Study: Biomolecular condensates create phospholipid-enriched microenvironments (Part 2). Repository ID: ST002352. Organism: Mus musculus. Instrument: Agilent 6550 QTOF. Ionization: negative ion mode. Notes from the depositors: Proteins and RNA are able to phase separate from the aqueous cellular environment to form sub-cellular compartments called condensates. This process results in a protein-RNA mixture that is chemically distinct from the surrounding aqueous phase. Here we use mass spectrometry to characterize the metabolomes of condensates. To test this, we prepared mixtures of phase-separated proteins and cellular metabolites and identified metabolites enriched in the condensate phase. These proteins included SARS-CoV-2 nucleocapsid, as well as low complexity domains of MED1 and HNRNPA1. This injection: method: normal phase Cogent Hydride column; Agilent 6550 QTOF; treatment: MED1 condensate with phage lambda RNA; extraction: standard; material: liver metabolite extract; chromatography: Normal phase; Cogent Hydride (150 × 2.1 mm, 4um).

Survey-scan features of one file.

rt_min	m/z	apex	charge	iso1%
26.33	434.948	1.9e4	-	-
26.33	336.972	1.9e4	-	-
26.33	238.995	1.8e4	-	-
26.33	142.976	1.2e4	-	-
26.33	532.925	1.1e4	-	-
26.33	630.902	9.4e3	-	-
26.33	171.007	9.1e3	-	-
26.34	404.951	3.8e4	-	-
26.34	502.928	2.3e4	-	-
26.34	600.905	1.7e4	-	-
26.34	796.859	1.3e4	-	-
26.34	698.882	1.3e4	-	-
26.34	406.950	1.1e4	-	-
26.34	894.835	9.2e3	-	-
26.34	504.926	6.9e3	-	-
26.34	602.904	6.8e3	-	-
26.34	798.858	6.4e3	-	-
26.34	700.880	6.2e3	-	-
26.38	243.991	3.8e3	-	-
26.39	44.998	1.1e4	-	-
26.41	42.002	2.4e4	-	-
26.41	103.024	2.1e4	-	-
26.41	164.986	1.1e4	-	-
26.41	178.005	7.4e3	-	-
26.41	107.018	6.5e3	-	-
26.41	848.865	6.1e3	-	-
26.41	810.908	5.4e3	-	-
26.41	172.959	5.1e3	-	-
26.41	981.019	3.8e3	-	-
26.41	682.907	3.3e3	-	-
26.43	164.042	2.0e4	-	-
26.43	368.997	1.5e4	-	-
26.43	176.059	5.6e3	-	-
26.44	179.001	1.3e4	-	-
26.44	138.989	1.0e4	-	-
26.44	202.999	7.0e3	-	-
26.44	115.040	5.9e3	-	-
26.44	774.952	5.7e3	-	-
26.44	486.957	5.6e3	-	-
26.44	832.890	5.4e3	-	-
26.44	161.047	5.3e3	-	-
26.46	162.044	1.8e4	-	-
26.46	734.997	1.8e4	-	-
26.46	772.953	1.2e4	-	-
26.46	118.037	6.9e3	-	-
26.46	159.066	6.2e3	-	-
26.46	426.984	5.1e3	-	-
26.46	440.997	4.7e3	-	-
26.48	163.988	6.9e3	-	-
26.48	92.996	6.5e3	-	-
26.48	72.993	6.3e3	-	-
26.48	280.986	5.9e3	-	-
26.48	736.997	5.7e3	-	-
26.48	188.023	5.4e3	-	-
26.49	279.049	1.3e4	-	-
26.49	215.042	1.2e4	-	-
26.49	127.002	6.4e3	-	-
26.49	756.978	6.0e3	-	-
26.51	697.041	2.7e4	-	-
26.51	191.036	2.4e4	-	-
26.51	388.979	1.1e4	-	-
26.51	278.051	9.4e3	-	-
26.51	259.002	9.3e3	-	-
26.51	1035.992	7.9e3	-	-
26.51	321.058	6.6e3	-	-
26.51	168.012	6.1e3	-	-
26.51	338.021	5.8e3	-	-
26.53	343.056	1.0e4	-	-
26.53	699.041	7.3e3	-	-
26.53	206.999	6.9e3	-	-
26.53	169.016	6.8e3	-	-
26.53	206.051	6.8e3	-	-
26.53	343.005	6.4e3	-	-
26.54	719.023	8.4e3	-	-
26.54	380.027	5.9e3	-	-
26.56	351.047	2.0e4	-	-
26.56	365.017	9.1e3	-	-
26.56	160.936	7.1e3	-	-
26.56	698.044	6.5e3	-	-
26.58	321.008	8.0e3	-	-
26.58	113.989	7.5e3	-	-
26.58	299.004	7.4e3	-	-
26.59	376.986	8.2e3	-	-
26.61	189.020	1.2e4	-	-
26.62	222.017	1.3e4	-	-
26.62	286.041	7.7e3	-	-
26.64	681.067	1.5e4	-	-
26.64	358.996	8.4e3	-	-
26.66	280.048	1.5e4	-	-
26.66	366.013	1.2e4	-	-
26.66	201.024	8.4e3	-	-
26.66	171.070	7.0e3	-	-
26.68	152.019	8.7e3	-	-
26.69	989.130	1.6e4	-	-
26.69	251.007	1.1e4	-	-
26.72	659.085	5.0e4	1	26
26.72	176.999	1.2e4	-	-
26.72	357.038	8.9e3	-	-
26.72	188.039	8.1e3	-	-
26.72	268.014	7.4e3	-	-
